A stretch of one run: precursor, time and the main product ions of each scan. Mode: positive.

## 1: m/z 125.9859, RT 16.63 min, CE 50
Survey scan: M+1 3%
peak	m/e	Abund
1	50.461	69
2	54.465	67
3	54.707	69
4	63.776	70
5	84.960	100

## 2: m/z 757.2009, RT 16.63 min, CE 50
peak	m/e	Abund
1	1225.647	74
2	3216.625	79
3	4331.949	81
4	4666.266	100

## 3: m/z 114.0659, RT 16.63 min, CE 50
peak	m/e	Abund
1	44.050	84
2	68.049	34
3	72.081	56
4	96.081	24
5	114.066	100

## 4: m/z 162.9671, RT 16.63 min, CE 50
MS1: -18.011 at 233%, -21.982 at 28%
peak	m/e	Abund
1	67.548	100
2	80.546	94

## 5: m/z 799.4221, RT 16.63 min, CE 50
peak	m/e	Abund
1	84.081	66
2	86.096	45
3	110.071	100
4	120.081	36
5	129.102	26

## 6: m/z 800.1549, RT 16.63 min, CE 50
peak	m/e	Abund
1	84.080	44
2	86.096	73
3	110.071	100
4	120.080	45
5	203.805	33

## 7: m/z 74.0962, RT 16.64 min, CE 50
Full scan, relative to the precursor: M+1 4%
peak	m/e	Abund
1	46.065	10
2	74.096	100

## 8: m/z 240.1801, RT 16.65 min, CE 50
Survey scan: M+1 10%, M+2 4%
peak	m/e	Abund
1	57.074	97
2	72.456	86
3	112.639	81
4	122.969	83
5	228.432	100

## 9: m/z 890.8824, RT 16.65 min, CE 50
peak	m/e	Abund
1	99.735	10
2	110.071	100
3	120.081	29
4	129.102	32
5	130.562	9
6	138.189	11
7	228.430	15
8	320.505	11

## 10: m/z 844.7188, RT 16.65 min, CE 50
peak	m/e	Abund
1	453.470	100

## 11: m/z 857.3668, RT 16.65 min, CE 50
peak	m/e	Abund
1	101.908	95
2	190.743	96
3	201.464	71
4	206.945	72
5	222.321	73
6	225.312	75
7	228.413	100
8	228.439	90
9	271.358	77

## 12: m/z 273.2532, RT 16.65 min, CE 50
peak	m/e	Abund
1	65.051	67
2	66.009	79
3	142.869	76
4	180.081	100

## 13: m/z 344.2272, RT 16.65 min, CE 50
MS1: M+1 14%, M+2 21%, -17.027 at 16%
peak	m/e	Abund
1	61.875	96
2	133.517	98
3	315.551	100

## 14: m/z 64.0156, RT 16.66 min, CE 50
peak	m/e	Abund
1	40.619	100

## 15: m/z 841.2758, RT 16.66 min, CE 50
peak	m/e	Abund
1	467.753	100
2	710.811	97

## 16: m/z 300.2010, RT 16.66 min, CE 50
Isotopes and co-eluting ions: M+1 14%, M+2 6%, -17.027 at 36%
peak	m/e	Abund
1	50.367	49
2	51.229	45
3	54.082	47
4	58.998	46
5	68.800	50
6	85.778	52
7	107.208	57
8	126.833	52
9	149.255	47
10	228.430	100

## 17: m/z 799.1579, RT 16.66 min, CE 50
peak	m/e	Abund
1	84.081	47
2	110.071	100
3	120.081	53
4	205.931	24

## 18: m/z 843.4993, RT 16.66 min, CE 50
peak	m/e	Abund
1	609.333	100

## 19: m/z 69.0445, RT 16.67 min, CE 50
peak	m/e	Abund
1	42.359	10
2	50.248	9
3	62.294	10
4	69.045	100

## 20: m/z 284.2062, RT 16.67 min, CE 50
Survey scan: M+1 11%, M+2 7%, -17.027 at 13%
peak	m/e	Abund
1	79.197	62
2	80.838	54
3	228.430	100
4	243.130	65

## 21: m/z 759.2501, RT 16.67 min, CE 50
peak	m/e	Abund
1	84.080	57
2	86.096	51
3	110.071	100
4	181.219	46
5	447.940	51
6	580.819	42

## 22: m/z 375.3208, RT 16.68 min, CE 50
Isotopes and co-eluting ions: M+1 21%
peak	m/e	Abund
1	55.918	82
2	67.083	86
3	145.818	87
4	217.799	100
5	319.903	95

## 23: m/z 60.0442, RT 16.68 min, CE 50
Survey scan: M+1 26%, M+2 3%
peak	m/e	Abund
1	42.034	2
2	43.018	31
3	53.933	1
4	60.044	100

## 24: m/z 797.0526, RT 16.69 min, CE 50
peak	m/e	Abund
1	400.786	87
2	406.980	74
3	411.287	81
4	433.419	76
5	538.150	81
6	587.575	100
7	599.387	72
8	608.955	72
9	736.771	72
10	748.611	73

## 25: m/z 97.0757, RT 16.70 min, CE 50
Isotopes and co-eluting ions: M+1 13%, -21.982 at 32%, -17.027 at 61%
peak	m/e	Abund
1	64.388	11
2	97.076	100

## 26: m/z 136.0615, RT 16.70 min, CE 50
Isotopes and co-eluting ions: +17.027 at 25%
peak	m/e	Abund
1	49.012	16
2	69.522	16
3	136.062	100

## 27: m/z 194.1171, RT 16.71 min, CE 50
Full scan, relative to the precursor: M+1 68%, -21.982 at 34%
peak	m/e	Abund
1	58.065	38
2	84.025	7
3	107.049	24
4	135.044	100
5	194.118	61

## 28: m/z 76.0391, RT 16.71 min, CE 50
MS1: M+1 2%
peak	m/e	Abund
1	43.008	42
2	43.042	35
3	44.333	38
4	48.982	41
5	64.576	43
6	65.521	40
7	76.039	100

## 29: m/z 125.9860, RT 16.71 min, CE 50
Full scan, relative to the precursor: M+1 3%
peak	m/e	Abund
1	48.106	95
2	52.238	95
3	53.669	98
4	59.448	88
5	69.548	100
6	89.629	87
7	94.120	88

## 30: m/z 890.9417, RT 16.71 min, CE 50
peak	m/e	Abund
1	421.586	87
2	556.992	94
3	667.234	100
4	755.891	84

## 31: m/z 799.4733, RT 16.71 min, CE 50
peak	m/e	Abund
1	84.081	81
2	86.096	47
3	86.971	28
4	110.071	100
5	120.081	33
6	129.103	54
7	141.101	29
8	219.259	32

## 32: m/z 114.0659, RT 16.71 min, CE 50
peak	m/e	Abund
1	44.049	80
2	45.025	19
3	58.065	18
4	72.081	46
5	114.066	100

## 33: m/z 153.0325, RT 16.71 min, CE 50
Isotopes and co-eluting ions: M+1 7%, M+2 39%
peak	m/e	Abund
1	58.309	100

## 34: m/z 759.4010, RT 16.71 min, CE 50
peak	m/e	Abund
1	84.081	59
2	86.096	58
3	110.071	100
4	129.102	55
5	322.070	41
6	391.813	40

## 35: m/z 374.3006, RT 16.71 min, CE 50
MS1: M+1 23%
peak	m/e	Abund
1	67.477	100
2	80.058	79
3	83.854	78
4	145.462	86
5	155.515	79

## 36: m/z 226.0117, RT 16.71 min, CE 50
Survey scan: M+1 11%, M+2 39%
peak	m/e	Abund
1	62.107	100
2	63.169	97
3	100.115	91

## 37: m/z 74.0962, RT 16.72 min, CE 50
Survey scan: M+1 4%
peak	m/e	Abund
1	46.065	10
2	74.096	100

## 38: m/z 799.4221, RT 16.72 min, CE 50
peak	m/e	Abund
1	84.081	68
2	86.096	43
3	110.071	100
4	120.080	44
5	129.102	38
6	401.020	28

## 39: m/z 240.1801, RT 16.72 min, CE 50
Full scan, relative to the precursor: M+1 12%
peak	m/e	Abund
1	53.958	86
2	69.926	100
3	70.063	84
4	97.082	93
5	117.053	88
6	187.059	95
7	193.190	89
8	205.168	94
9	230.085	88
10	237.962	83

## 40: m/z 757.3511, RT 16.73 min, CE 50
peak	m/e	Abund
1	84.081	60
2	86.096	45
3	110.071	100
4	335.782	53
5	356.651	43

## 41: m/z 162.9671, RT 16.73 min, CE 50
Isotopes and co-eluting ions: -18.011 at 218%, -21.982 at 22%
peak	m/e	Abund
1	49.049	98
2	63.318	86
3	124.130	100

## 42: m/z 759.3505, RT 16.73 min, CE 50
peak	m/e	Abund
1	110.072	100
2	175.131	38
3	393.054	50
4	411.142	51
5	544.051	45
6	628.810	49

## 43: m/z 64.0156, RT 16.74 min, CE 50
peak	m/e	Abund
1	60.894	100

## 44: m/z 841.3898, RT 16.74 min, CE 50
peak	m/e	Abund
1	571.590	100

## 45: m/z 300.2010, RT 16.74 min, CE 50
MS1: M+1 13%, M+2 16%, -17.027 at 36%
peak	m/e	Abund
1	52.821	71
2	65.492	67
3	97.557	62
4	139.958	56
5	195.022	62
6	207.260	65
7	228.423	100

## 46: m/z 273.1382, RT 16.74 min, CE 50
peak	m/e	Abund
1	51.495	55
2	102.793	57
3	141.361	61
4	147.698	52
5	180.080	100

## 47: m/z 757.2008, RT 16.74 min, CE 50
peak	m/e	Abund
1	110.071	100
2	131.872	83
3	225.222	81
4	308.273	93
5	456.280	95

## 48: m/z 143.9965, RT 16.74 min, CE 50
peak	m/e	Abund
1	72.081	100
2	94.048	40
3	97.726	40
4	116.082	37

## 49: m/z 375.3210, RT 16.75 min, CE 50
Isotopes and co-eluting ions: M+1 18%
peak	m/e	Abund
1	63.985	100
2	98.218	96

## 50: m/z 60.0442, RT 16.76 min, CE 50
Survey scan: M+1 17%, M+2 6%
peak	m/e	Abund
1	43.018	38
2	43.479	1
3	60.044	100

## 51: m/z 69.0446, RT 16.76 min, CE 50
peak	m/e	Abund
1	47.994	10
2	48.885	12
3	59.989	11
4	66.106	10
5	69.045	100

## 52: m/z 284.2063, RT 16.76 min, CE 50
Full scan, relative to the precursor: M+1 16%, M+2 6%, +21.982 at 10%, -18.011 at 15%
peak	m/e	Abund
1	69.634	100
2	111.695	94
3	120.810	98
4	142.572	90
5	142.894	90
6	176.900	99

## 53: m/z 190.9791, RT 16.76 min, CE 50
peak	m/e	Abund
1	49.004	90
2	59.953	89
3	74.026	99
4	101.007	90
5	105.962	92
6	114.031	86
7	120.936	99
8	135.932	86
9	144.862	92
10	167.104	100

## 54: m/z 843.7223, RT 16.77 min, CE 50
peak	m/e	Abund
1	110.071	100
2	116.970	20
3	129.102	21
4	232.217	18

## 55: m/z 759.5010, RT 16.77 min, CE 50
peak	m/e	Abund
1	84.081	59
2	86.096	60
3	110.071	100
4	219.260	44

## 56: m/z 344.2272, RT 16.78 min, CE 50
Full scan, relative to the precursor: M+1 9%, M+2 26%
peak	m/e	Abund
1	147.491	87
2	167.763	85
3	221.144	90
4	288.371	86
5	330.132	100

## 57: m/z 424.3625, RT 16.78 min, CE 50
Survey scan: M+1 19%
peak	m/e	Abund
1	113.086	79
2	161.970	94
3	167.875	86
4	293.920	100

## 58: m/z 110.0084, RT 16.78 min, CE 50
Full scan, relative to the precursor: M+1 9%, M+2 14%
peak	m/e	Abund
1	40.710	78
2	42.070	96
3	42.449	88
4	44.324	93
5	55.403	96
6	56.738	98
7	80.276	100

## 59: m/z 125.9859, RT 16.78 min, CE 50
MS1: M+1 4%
peak	m/e	Abund
1	47.928	59
2	59.571	77
3	84.960	100
4	97.836	57
5	121.048	59

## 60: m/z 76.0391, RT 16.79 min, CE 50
peak	m/e	Abund
1	42.754	45
2	76.039	100

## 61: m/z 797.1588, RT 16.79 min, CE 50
peak	m/e	Abund
1	2737.480	100
2	3643.637	99

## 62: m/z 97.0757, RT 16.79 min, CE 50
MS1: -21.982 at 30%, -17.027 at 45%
peak	m/e	Abund
1	42.837	11
2	48.189	12
3	55.527	13
4	56.255	10
5	73.758	10
6	76.618	11
7	97.076	100

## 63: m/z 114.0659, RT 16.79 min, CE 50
peak	m/e	Abund
1	44.049	100
2	72.081	39
3	114.065	84

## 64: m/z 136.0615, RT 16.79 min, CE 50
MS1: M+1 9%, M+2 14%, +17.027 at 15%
peak	m/e	Abund
1	42.153	18
2	73.416	17
3	79.981	17
4	119.036	21
5	136.062	100

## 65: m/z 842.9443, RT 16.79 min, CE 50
peak	m/e	Abund
1	91.045	27
2	110.072	100
3	280.147	28
4	791.686	29
5	833.915	28

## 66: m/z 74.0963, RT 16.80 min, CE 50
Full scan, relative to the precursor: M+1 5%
peak	m/e	Abund
1	46.065	11
2	74.096	100

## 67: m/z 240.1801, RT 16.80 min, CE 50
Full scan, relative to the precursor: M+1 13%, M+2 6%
peak	m/e	Abund
1	59.578	90
2	61.429	100
3	66.807	88
4	149.860	88
5	176.882	96
6	195.121	77

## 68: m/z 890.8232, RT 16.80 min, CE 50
peak	m/e	Abund
1	432.238	100

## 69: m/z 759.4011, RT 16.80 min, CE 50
peak	m/e	Abund
1	80.975	41
2	84.081	81
3	86.096	54
4	110.071	100
5	120.868	43
6	129.102	53
7	190.213	44
8	433.091	48
9	537.836	58

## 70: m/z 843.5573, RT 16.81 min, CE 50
peak	m/e	Abund
1	2763.406	91
2	4474.334	100

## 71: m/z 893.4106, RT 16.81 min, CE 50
peak	m/e	Abund
1	110.071	100
2	129.103	25
3	169.099	21
4	176.179	22
5	212.802	20
6	833.166	23

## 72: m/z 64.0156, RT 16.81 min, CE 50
peak	m/e	Abund
1	43.279	82
2	49.473	89
3	60.205	95
4	62.013	100

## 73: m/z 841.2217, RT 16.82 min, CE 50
peak	m/e	Abund
1	674.448	100

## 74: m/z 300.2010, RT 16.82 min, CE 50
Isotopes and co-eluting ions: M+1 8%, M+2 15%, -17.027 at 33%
peak	m/e	Abund
1	72.117	100
2	85.984	96

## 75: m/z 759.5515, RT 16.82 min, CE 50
peak	m/e	Abund
1	84.081	65
2	110.071	100
3	139.021	40
4	201.825	42
5	521.591	48

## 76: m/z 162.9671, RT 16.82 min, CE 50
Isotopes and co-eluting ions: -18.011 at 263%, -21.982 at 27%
peak	m/e	Abund
1	40.261	90
2	56.917	94
3	68.604	85
4	117.008	96
5	131.361	100
6	135.438	93

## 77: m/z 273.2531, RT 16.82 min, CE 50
peak	m/e	Abund
1	53.862	71
2	64.577	86
3	93.786	76
4	105.500	100
5	180.081	98

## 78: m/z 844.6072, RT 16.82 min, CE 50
peak	m/e	Abund
1	110.071	100
2	120.080	46
3	234.123	41
4	286.190	41
5	595.802	42
6	716.539	43

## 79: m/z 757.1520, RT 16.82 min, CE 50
peak	m/e	Abund
1	86.096	65
2	89.897	55
3	110.071	100
4	196.141	71
5	256.323	75

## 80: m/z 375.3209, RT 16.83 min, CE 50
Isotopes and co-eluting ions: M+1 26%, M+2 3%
peak	m/e	Abund
1	70.035	100
2	131.974	87
3	141.175	98
4	191.778	95

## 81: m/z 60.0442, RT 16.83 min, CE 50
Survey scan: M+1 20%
peak	m/e	Abund
1	42.034	2
2	43.018	36
3	60.044	100

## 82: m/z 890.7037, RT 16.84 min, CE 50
peak	m/e	Abund
1	465.213	100

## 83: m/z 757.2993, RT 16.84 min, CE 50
peak	m/e	Abund
1	84.080	40
2	86.097	52
3	110.071	100
4	330.060	38

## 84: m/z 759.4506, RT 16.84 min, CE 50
peak	m/e	Abund
1	580.701	100
2	634.801	94
3	704.080	96

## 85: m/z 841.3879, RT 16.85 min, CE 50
peak	m/e	Abund
1	413.222	100
2	586.057	86
3	689.428	83

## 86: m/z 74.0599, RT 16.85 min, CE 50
peak	m/e	Abund
1	46.065	100
2	74.060	9

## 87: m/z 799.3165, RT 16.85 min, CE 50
peak	m/e	Abund
1	84.081	69
2	86.097	58
3	110.071	100
4	192.860	27
5	206.956	27
6	293.241	27
7	450.040	31
8	605.368	35
9	676.398	31

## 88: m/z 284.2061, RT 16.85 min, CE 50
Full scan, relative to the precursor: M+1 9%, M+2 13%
peak	m/e	Abund
1	80.984	92
2	227.063	100

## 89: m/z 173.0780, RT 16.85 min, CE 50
peak	m/e	Abund
1	71.385	100

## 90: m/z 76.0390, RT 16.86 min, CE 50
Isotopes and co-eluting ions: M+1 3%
peak	m/e	Abund
1	40.815	43
2	76.039	100

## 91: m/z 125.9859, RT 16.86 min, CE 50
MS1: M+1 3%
peak	m/e	Abund
1	84.960	100
2	96.990	53
3	108.045	57

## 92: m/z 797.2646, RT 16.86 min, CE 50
peak	m/e	Abund
1	405.010	91
2	446.198	100

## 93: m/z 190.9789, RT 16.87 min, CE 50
peak	m/e	Abund
1	50.084	100
2	93.046	98

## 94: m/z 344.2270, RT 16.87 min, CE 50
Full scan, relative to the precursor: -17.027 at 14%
peak	m/e	Abund
1	58.526	63
2	60.341	55
3	228.425	100

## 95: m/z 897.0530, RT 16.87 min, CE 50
peak	m/e	Abund
1	110.071	100
2	232.937	39
3	345.894	38
4	375.091	35
5	611.429	37

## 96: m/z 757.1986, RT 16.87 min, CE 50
peak	m/e	Abund
1	406.830	86
2	474.087	77
3	477.746	81
4	485.751	90
5	490.107	95
6	545.357	92
7	566.051	79
8	591.896	100
9	616.064	93
10	627.055	86

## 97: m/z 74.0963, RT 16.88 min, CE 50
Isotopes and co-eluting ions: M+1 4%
peak	m/e	Abund
1	46.065	10
2	74.096	100

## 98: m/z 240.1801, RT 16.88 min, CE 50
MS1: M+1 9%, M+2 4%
peak	m/e	Abund
1	52.964	83
2	113.320	100
3	142.311	91

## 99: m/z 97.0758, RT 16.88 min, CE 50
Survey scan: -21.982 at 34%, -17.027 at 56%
peak	m/e	Abund
1	43.845	11
2	54.611	11
3	65.370	10
4	93.676	11
5	94.548	11
6	97.076	100

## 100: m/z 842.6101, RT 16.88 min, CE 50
peak	m/e	Abund
1	110.071	100
2	138.967	30
3	158.809	32
4	227.227	29
5	256.216	31
6	385.857	33
7	478.778	35
8	496.876	30
9	515.328	35
10	797.114	31

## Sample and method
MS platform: Thermo Orbitrap Exploris 240
Run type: blank
Study: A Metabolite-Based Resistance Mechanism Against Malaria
